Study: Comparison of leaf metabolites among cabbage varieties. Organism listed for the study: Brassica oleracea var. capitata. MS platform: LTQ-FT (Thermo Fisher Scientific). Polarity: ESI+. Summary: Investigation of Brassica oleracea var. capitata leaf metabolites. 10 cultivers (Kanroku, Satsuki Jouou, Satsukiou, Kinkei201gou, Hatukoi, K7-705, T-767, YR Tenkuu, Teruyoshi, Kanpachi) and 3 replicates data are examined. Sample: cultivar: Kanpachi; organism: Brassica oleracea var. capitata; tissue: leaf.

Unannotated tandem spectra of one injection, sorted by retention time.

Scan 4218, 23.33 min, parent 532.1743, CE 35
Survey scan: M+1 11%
m/z | rel_int
175.1066 | 9
176.1266 | 4
207.0824 | 79
208.1055 | 53
350.9693 | 13
351.9970 | 35
369.0749 | 37
370.0429 | 100

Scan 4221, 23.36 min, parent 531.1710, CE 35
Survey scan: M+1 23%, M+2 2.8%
m/z | rel_int
175.1456 | 15
207.1278 | 100
351.0893 | 30
368.4532 | 7
369.1062 | 85

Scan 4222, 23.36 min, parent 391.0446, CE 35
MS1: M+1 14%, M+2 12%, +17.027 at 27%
m/z | rel_int
149.0981 | 27
162.1444 | 55
167.0426 | 4
245.1074 | 6
310.2916 | 19
310.8934 | 100
331.9342 | 5
374.1941 | 17

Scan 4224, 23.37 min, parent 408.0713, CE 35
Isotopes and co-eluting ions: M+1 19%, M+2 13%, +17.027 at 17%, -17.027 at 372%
m/z | rel_int
208.0922 | 34
291.1611 | 41
304.2238 | 23
344.0338 | 57
345.1654 | 16
360.1189 | 27
367.2895 | 61
381.3413 | 12
390.2073 | 100

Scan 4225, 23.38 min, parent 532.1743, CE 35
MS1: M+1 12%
m/z | rel_int
175.1020 | 9
207.1299 | 94
208.1078 | 58
351.2247 | 19
352.1262 | 40
369.0493 | 43
370.1039 | 100

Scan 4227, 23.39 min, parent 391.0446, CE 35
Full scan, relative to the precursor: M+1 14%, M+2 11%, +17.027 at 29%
m/z | rel_int
162.1478 | 53
245.1863 | 7
279.0406 | 5
310.1464 | 12
310.9069 | 100
374.0557 | 11

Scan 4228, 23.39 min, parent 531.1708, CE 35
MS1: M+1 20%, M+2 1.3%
m/z | rel_int
175.0683 | 15
207.1190 | 95
351.0513 | 34
368.9714 | 100

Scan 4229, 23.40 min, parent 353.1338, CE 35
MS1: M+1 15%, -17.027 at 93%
m/z | rel_int
129.1693 | 10
336.0013 | 100

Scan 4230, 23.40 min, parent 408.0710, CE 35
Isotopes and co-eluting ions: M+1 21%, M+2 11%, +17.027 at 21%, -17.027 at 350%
m/z | rel_int
209.9372 | 53
232.1380 | 52
267.1731 | 30
282.1100 | 32
316.2631 | 34
326.6724 | 44
330.2732 | 20
343.0015 | 40
343.7268 | 38
348.8845 | 38
351.1833 | 40
357.8100 | 79
359.7664 | 40
362.1465 | 100
389.3388 | 78
390.2407 | 71

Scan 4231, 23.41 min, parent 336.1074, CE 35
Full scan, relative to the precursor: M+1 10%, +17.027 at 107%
m/z | rel_int
160.1035 | 100

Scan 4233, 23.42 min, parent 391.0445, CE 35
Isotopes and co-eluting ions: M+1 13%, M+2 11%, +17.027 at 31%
m/z | rel_int
149.0389 | 21
162.1070 | 59
245.2246 | 8
310.8217 | 100
374.0952 | 15

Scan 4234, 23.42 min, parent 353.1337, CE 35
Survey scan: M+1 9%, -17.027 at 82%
m/z | rel_int
129.1310 | 31
147.1173 | 7
308.1252 | 6
335.1741 | 19
336.0345 | 100

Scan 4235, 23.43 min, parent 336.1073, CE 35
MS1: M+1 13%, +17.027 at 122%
m/z | rel_int
160.0831 | 100

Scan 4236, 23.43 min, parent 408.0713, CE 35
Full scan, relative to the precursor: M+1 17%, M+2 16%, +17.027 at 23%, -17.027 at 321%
m/z | rel_int
160.1880 | 21
247.1306 | 14
258.2738 | 42
278.9861 | 29
296.1768 | 85
313.2196 | 12
346.2927 | 14
361.2391 | 45
362.2160 | 100
378.1814 | 84
380.8137 | 11
382.2443 | 15
390.0894 | 77

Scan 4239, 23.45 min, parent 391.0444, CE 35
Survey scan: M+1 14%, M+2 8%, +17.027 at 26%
m/z | rel_int
130.1229 | 100
149.0728 | 8
162.1380 | 35
310.2665 | 16
310.9738 | 68

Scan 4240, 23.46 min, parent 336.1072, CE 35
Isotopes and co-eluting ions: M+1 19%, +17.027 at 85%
m/z | rel_int
160.0705 | 100

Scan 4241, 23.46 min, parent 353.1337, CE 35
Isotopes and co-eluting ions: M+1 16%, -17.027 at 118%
m/z | rel_int
129.1453 | 100
147.0995 | 25
163.2081 | 8
188.9452 | 5
207.0889 | 7
308.1111 | 27
318.3172 | 4
335.0616 | 52
336.0740 | 97

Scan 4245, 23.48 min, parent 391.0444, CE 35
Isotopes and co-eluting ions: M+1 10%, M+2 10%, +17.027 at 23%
m/z | rel_int
130.0747 | 100
148.9980 | 15
162.0510 | 36
310.0985 | 5
310.9278 | 74

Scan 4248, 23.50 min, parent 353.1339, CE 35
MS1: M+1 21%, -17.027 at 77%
m/z | rel_int
129.1631 | 100
130.0121 | 6
147.1185 | 11
161.1772 | 7
163.2135 | 9
206.9571 | 7
299.2112 | 4
307.9467 | 46
318.2202 | 7
334.2889 | 8
335.3414 | 40
336.1891 | 56

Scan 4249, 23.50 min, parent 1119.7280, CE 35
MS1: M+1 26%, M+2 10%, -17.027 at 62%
m/z | rel_int
585.4222 | 16
676.2748 | 19
725.7303 | 24
794.2405 | 17
893.2821 | 72
924.1166 | 10
926.0715 | 17
957.3496 | 23
973.8290 | 36
988.2444 | 11
1008.4172 | 100
1026.1178 | 67
1056.2542 | 26
1069.3003 | 62
1092.3672 | 20
1101.3082 | 73

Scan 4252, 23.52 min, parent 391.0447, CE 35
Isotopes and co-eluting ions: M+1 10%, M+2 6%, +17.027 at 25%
m/z | rel_int
130.1294 | 100
149.1290 | 48
162.0967 | 40
167.0965 | 14
231.0909 | 12
260.2037 | 4
278.2637 | 5
279.1494 | 8
311.0255 | 50
373.1789 | 10

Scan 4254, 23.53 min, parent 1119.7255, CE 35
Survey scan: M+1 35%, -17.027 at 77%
m/z | rel_int
622.2467 | 93
645.2624 | 45
795.0236 | 53
811.4294 | 35
910.5798 | 27
957.6857 | 34
1101.1437 | 100

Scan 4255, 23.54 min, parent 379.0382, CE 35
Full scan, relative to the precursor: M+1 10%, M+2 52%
m/z | rel_int
309.9810 | 33
310.9478 | 100

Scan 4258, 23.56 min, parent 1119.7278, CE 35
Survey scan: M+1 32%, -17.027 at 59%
m/z | rel_int
551.4463 | 9
569.5836 | 100
650.5513 | 14
777.2315 | 31
794.9375 | 28
903.7855 | 28
910.7975 | 15
934.4460 | 47
984.9963 | 55
1004.9768 | 58
1006.6215 | 17
1055.6865 | 27
1061.6997 | 30
1065.3093 | 35
1092.4526 | 35
1100.8699 | 81

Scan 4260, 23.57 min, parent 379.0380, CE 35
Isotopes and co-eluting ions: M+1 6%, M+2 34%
m/z | rel_int
309.9891 | 29
310.9999 | 100

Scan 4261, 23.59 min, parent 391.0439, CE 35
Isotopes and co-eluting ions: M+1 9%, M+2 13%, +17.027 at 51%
m/z | rel_int
130.1312 | 58
149.0958 | 100
162.0665 | 26
167.1529 | 31
199.1783 | 5
231.1961 | 14
232.0220 | 4
279.0457 | 28
310.2359 | 6
310.8688 | 44
345.1032 | 4
349.6877 | 7
372.3208 | 5
373.1945 | 16

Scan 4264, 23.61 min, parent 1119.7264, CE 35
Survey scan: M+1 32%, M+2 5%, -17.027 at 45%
m/z | rel_int
475.2955 | 26
642.2732 | 13
668.4167 | 41
714.0464 | 100
745.3368 | 17
778.7994 | 12
921.2185 | 24
924.3553 | 15
938.9501 | 38
957.3867 | 69
968.2366 | 15
1005.5298 | 31
1034.5004 | 32
1054.7028 | 60
1055.6174 | 9

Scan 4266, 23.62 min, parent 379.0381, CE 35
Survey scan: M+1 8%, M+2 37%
m/z | rel_int
310.1230 | 42
311.0089 | 100

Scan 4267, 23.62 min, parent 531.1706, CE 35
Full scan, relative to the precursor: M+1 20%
m/z | rel_int
175.0989 | 10
207.1589 | 100
291.1347 | 6
351.1274 | 42
369.0493 | 100
513.0624 | 5

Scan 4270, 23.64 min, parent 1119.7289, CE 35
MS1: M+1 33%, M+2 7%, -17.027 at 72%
m/z | rel_int
914.6542 | 100
957.1490 | 56
990.4766 | 32
1057.2595 | 11
1082.8191 | 27
1101.5100 | 60

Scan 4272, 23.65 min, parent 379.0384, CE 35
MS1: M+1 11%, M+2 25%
m/z | rel_int
309.9812 | 34
310.9543 | 100

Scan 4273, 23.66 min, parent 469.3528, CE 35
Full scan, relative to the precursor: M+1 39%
m/z | rel_int
240.0125 | 8
254.0979 | 8
310.2673 | 14
331.3130 | 19
339.9539 | 100
357.2884 | 6
371.2135 | 21
372.8973 | 9
377.0188 | 12
378.7182 | 21
383.2072 | 8
388.0951 | 23
397.7427 | 7
399.1731 | 8
407.9898 | 10
413.2498 | 40
423.1363 | 91
425.2021 | 35
428.2603 | 18
437.3360 | 9
441.1404 | 8
451.1947 | 44

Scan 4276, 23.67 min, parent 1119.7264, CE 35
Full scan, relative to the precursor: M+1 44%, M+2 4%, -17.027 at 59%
m/z | rel_int
427.0827 | 54
590.9911 | 16
794.7903 | 30
810.7390 | 52
869.1525 | 33
910.3386 | 100
939.2708 | 21
954.7800 | 26
957.2200 | 67
1006.2463 | 14
1057.7104 | 42
1101.1602 | 72

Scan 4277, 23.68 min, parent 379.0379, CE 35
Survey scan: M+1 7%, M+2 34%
m/z | rel_int
310.0085 | 33
310.9885 | 100

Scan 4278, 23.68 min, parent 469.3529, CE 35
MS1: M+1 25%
m/z | rel_int
207.1960 | 15
247.7480 | 9
289.1709 | 8
298.9514 | 9
315.1921 | 11
321.2629 | 23
337.1613 | 9
338.1802 | 17
339.8690 | 100
351.7700 | 14
377.1616 | 24
380.0222 | 7
387.8913 | 42
394.0033 | 10
397.1870 | 7
413.0919 | 15
414.1811 | 8
422.9117 | 15
433.4807 | 25
451.1199 | 90
452.2757 | 20
456.2588 | 14

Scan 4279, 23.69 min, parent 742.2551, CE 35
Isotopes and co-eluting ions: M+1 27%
m/z | rel_int
339.2663 | 7
445.4371 | 23
468.2520 | 11
501.2506 | 43
517.5707 | 10
523.3651 | 12
530.6036 | 13
561.2199 | 20
578.4766 | 24
579.2718 | 10
580.3804 | 100
596.8083 | 15
607.5087 | 11
612.4578 | 13
644.5601 | 9
655.8217 | 22
684.2285 | 38
706.1942 | 18
711.0961 | 8
720.7886 | 14
724.2988 | 41
732.8420 | 10

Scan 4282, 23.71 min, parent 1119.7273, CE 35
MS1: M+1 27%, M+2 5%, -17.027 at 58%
m/z | rel_int
471.4933 | 8
641.2415 | 17
648.8118 | 12
798.6072 | 24
938.8673 | 15
957.6592 | 23
1051.4841 | 21
1083.4442 | 48
1092.1295 | 35
1100.9705 | 13
1101.6036 | 7
1102.7039 | 100

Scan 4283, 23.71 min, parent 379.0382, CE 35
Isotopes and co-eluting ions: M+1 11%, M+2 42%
m/z | rel_int
309.9819 | 30
310.9821 | 100

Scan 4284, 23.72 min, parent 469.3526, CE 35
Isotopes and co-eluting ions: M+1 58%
m/z | rel_int
160.0514 | 12
216.9830 | 15
275.1120 | 11
295.1107 | 13
306.9626 | 16
315.0468 | 8
337.3034 | 14
340.0906 | 100
352.9176 | 20
356.3008 | 24
361.8293 | 9
363.6794 | 14
371.3200 | 12
383.2238 | 9
387.6689 | 21
396.3988 | 17
407.7697 | 12
413.2913 | 26
425.7214 | 9
432.0050 | 22
452.4111 | 9
453.9894 | 23

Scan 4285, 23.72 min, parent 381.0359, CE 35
m/z | rel_int
311.9393 | 33
312.9659 | 100

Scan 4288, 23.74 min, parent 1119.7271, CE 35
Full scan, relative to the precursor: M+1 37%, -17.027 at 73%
m/z | rel_int
470.2099 | 12
544.3120 | 15
590.0459 | 8
668.2754 | 27
957.3900 | 61
990.2598 | 55
1008.1675 | 18
1010.2001 | 93
1047.6068 | 23
1059.9686 | 39
1061.7206 | 48
1065.1799 | 60
1101.1047 | 100

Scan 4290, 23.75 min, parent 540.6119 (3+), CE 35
m/z | rel_int
184.3137 | 40
308.4984 | 72
309.6199 | 31
313.2710 | 28
325.4020 | 38
327.3017 | 29
366.3068 | 59
378.9340 | 54
404.8892 | 30
440.3109 | 68
459.8555 | 33
461.4449 | 35
469.1572 | 58
478.4737 | 40
494.1324 | 40
496.2886 | 42
522.3309 | 57
523.0150 | 54
524.5068 | 52
718.3615 | 53
736.6005 | 100
784.3526 | 34

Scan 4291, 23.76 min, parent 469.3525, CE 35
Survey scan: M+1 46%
m/z | rel_int
184.0168 | 18
218.0709 | 11
283.3036 | 7
289.9124 | 7
295.0583 | 12
308.3795 | 8
309.9351 | 8
315.1445 | 11
320.3626 | 9
340.1345 | 100
350.9633 | 8
380.4210 | 48
405.1937 | 7
409.4783 | 14
416.5135 | 8
420.1654 | 10
421.8892 | 11
422.9586 | 48
432.9620 | 9
436.9586 | 8
451.4151 | 59
459.8810 | 26

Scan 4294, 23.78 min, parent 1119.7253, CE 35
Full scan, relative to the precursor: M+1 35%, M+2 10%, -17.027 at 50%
m/z | rel_int
649.2971 | 12
833.3340 | 22
846.1425 | 17
915.2777 | 17
916.2428 | 20
938.1263 | 12
939.2751 | 18
957.5020 | 11
981.2322 | 19
987.0120 | 44
990.3420 | 64
1085.9933 | 100
1095.5490 | 15
1101.2961 | 20

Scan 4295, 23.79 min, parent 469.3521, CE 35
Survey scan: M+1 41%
m/z | rel_int
172.1335 | 6
184.2043 | 7
190.0839 | 21
217.1929 | 4
288.8140 | 5
310.0162 | 17
315.3615 | 10
340.0967 | 79
350.2700 | 15
356.0046 | 5
388.6635 | 20
393.8106 | 9
395.7384 | 5
398.0804 | 8
406.0444 | 12
413.1904 | 22
422.7865 | 6
424.3379 | 10
433.3022 | 15
440.2455 | 6
451.2660 | 100
452.1195 | 5

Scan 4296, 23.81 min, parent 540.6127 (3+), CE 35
m/z | rel_int
308.3900 | 27
339.0593 | 60
359.1390 | 27
408.3544 | 38
409.3720 | 59
418.9252 | 82
441.0064 | 29
457.0989 | 32
471.8903 | 29
503.2634 | 42
518.0447 | 27
522.3924 | 100
528.4938 | 77
572.5724 | 24
588.8179 | 32
609.3837 | 38
679.7770 | 71
682.5517 | 61
697.2299 | 38
718.0858 | 38
736.3460 | 74
742.6836 | 57

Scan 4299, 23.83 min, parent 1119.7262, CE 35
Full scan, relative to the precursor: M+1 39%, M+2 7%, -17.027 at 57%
m/z | rel_int
680.4933 | 64
730.2135 | 28
775.7559 | 10
802.3141 | 33
853.1644 | 100
915.0757 | 43
935.8229 | 22
1055.4465 | 29
1083.1516 | 31
1101.1724 | 27
1102.6898 | 52

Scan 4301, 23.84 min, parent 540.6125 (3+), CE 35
m/z | rel_int
251.3520 | 12
302.1138 | 8
327.3182 | 5
335.4545 | 26
339.0248 | 17
407.1940 | 10
420.4505 | 17
430.1968 | 9
433.2588 | 18
442.2447 | 7
456.0352 | 9
458.5932 | 14
460.0222 | 32
489.4072 | 36
496.2857 | 15
522.4771 | 18
523.3659 | 26
630.0297 | 21
680.0136 | 21
718.6071 | 24
736.4888 | 100
784.3561 | 21

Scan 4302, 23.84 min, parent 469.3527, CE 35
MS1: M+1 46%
m/z | rel_int
184.1100 | 13
229.2735 | 5
309.9991 | 6
339.9977 | 19
343.2273 | 5
349.2858 | 6
351.9473 | 7
403.4501 | 5
404.1301 | 7
451.2737 | 100
453.4703 | 12
460.2475 | 8

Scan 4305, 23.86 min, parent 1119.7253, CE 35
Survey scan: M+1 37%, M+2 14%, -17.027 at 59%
m/z | rel_int
645.5414 | 100
811.6825 | 28
890.6284 | 84
943.6960 | 56
957.2585 | 47
1018.8428 | 32
1028.0439 | 37
1101.5768 | 31

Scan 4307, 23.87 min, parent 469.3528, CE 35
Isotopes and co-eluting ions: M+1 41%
m/z | rel_int
184.0936 | 39
185.1350 | 14
262.8231 | 15
307.1273 | 7
310.1028 | 76
314.3913 | 12
339.3210 | 10
340.3410 | 52
363.2349 | 7
381.1973 | 8
385.9555 | 7
387.3233 | 9
394.1913 | 7
394.9263 | 16
410.2755 | 6
411.2344 | 8
413.0555 | 8
422.5032 | 34
423.1044 | 25
450.3838 | 10
451.2874 | 100
459.7160 | 8

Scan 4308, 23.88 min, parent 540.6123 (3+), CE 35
m/z | rel_int
319.5560 | 20
339.1671 | 20
375.5927 | 22
378.0823 | 100
394.8223 | 35
395.9289 | 31
414.2653 | 24
448.4398 | 20
476.3155 | 48
491.1916 | 64
496.5715 | 47
497.3229 | 18
507.5323 | 40
508.4019 | 18
522.2955 | 66
523.1469 | 57
527.1812 | 73
537.1535 | 32
585.5058 | 24
717.8763 | 54
736.3740 | 36
869.6443 | 20

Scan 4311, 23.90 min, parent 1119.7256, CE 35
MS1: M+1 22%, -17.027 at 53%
m/z | rel_int
340.3201 | 29
455.1342 | 16
544.3407 | 12
676.3336 | 14
682.5395 | 50
759.0737 | 10
857.3800 | 15
911.6279 | 18
924.2797 | 100
939.0646 | 17
953.4878 | 10
957.3842 | 16
990.4554 | 23
992.3757 | 30
1008.5448 | 12
1054.9805 | 27
1101.1174 | 42

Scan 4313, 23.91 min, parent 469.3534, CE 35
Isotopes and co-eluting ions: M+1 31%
m/z | rel_int
190.0214 | 5
268.2713 | 6
310.0952 | 100
325.2362 | 5
336.2249 | 10
340.1894 | 26
352.3341 | 5
355.0490 | 5
370.3737 | 6
387.0144 | 11
395.1249 | 4
407.2016 | 6
408.9823 | 20
421.9553 | 5
423.0386 | 19
424.1612 | 5
441.4022 | 13
442.5318 | 10
451.0586 | 42

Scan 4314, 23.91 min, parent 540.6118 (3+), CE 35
m/z | rel_int
485.5956 | 5
491.3272 | 6
497.9981 | 8
509.7548 | 11
679.8846 | 6
736.5914 | 100

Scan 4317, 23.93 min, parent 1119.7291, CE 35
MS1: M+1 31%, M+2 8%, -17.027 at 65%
m/z | rel_int
654.1840 | 30
888.2562 | 100
938.9084 | 77
957.6936 | 58
1100.9196 | 22

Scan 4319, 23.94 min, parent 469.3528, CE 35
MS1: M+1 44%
m/z | rel_int
173.0383 | 4
184.1683 | 6
310.0747 | 100
320.8584 | 8
324.9269 | 9
335.3474 | 6
339.9779 | 36
353.1913 | 9
353.9478 | 11
374.1717 | 5
378.6983 | 8
381.0097 | 6
385.8515 | 4
387.7033 | 7
397.0888 | 4
411.2403 | 6
412.0423 | 8
422.8592 | 11
427.0743 | 6
433.2595 | 8
451.0319 | 20
451.8420 | 11

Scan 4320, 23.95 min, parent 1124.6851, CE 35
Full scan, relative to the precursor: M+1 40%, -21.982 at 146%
m/z | rel_int
994.5476 | 5
995.6564 | 7
1065.6479 | 82
1066.6116 | 100
1096.7246 | 4
1105.6704 | 17
1106.6240 | 27

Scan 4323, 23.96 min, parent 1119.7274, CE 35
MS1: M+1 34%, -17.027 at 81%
m/z | rel_int
580.5178 | 100
731.6929 | 20
745.7086 | 45
810.9028 | 11
884.7192 | 56
911.6224 | 30
939.0485 | 66
1029.4266 | 48
1039.5490 | 61
1065.6869 | 51
1092.7577 | 45
1102.0562 | 38

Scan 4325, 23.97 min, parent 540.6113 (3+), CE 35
m/z | rel_int
335.1697 | 41
375.9663 | 25
381.1794 | 25
392.8159 | 78
411.0418 | 25
421.6427 | 48
439.7259 | 19
441.3535 | 70
452.3799 | 34
469.5723 | 34
486.7736 | 100
489.4841 | 27
507.5317 | 74
508.2335 | 19
522.3312 | 75
525.0472 | 64
586.1993 | 21
647.0464 | 31
718.9338 | 37
735.4828 | 57
751.9092 | 28
808.5273 | 17

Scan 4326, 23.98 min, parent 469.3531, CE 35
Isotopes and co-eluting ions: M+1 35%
m/z | rel_int
205.7669 | 19
245.0493 | 19
305.3074 | 14
310.1389 | 86
340.0681 | 77
352.7791 | 22
358.4293 | 42
359.0693 | 22
371.4223 | 31
380.8298 | 20
384.0827 | 34
389.0111 | 62
398.6748 | 65
405.3974 | 18
408.7265 | 18
410.1172 | 16
426.6827 | 19
439.0751 | 24
440.9420 | 16
451.0641 | 100
451.8491 | 26
459.7269 | 25

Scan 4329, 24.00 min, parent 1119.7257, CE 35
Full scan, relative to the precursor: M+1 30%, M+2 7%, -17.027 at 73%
m/z | rel_int
602.8967 | 19
834.8861 | 30
893.5518 | 25
894.4493 | 22
940.2885 | 22
956.4838 | 62
990.3715 | 30
1046.6000 | 51
1047.6661 | 83
1092.3594 | 100
1102.4940 | 51

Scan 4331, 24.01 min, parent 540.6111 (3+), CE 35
m/z | rel_int
197.3041 | 22
209.3165 | 10
295.4238 | 26
334.8282 | 100
341.1885 | 12
356.1970 | 10
376.3837 | 15
403.2739 | 24
459.2146 | 33
476.8651 | 16
481.4290 | 29
485.0565 | 40
495.7307 | 21
507.5864 | 23
517.2961 | 45
522.2893 | 30
523.1882 | 52
526.2855 | 65
629.4579 | 23
868.5209 | 23
869.6108 | 11
911.7103 | 11
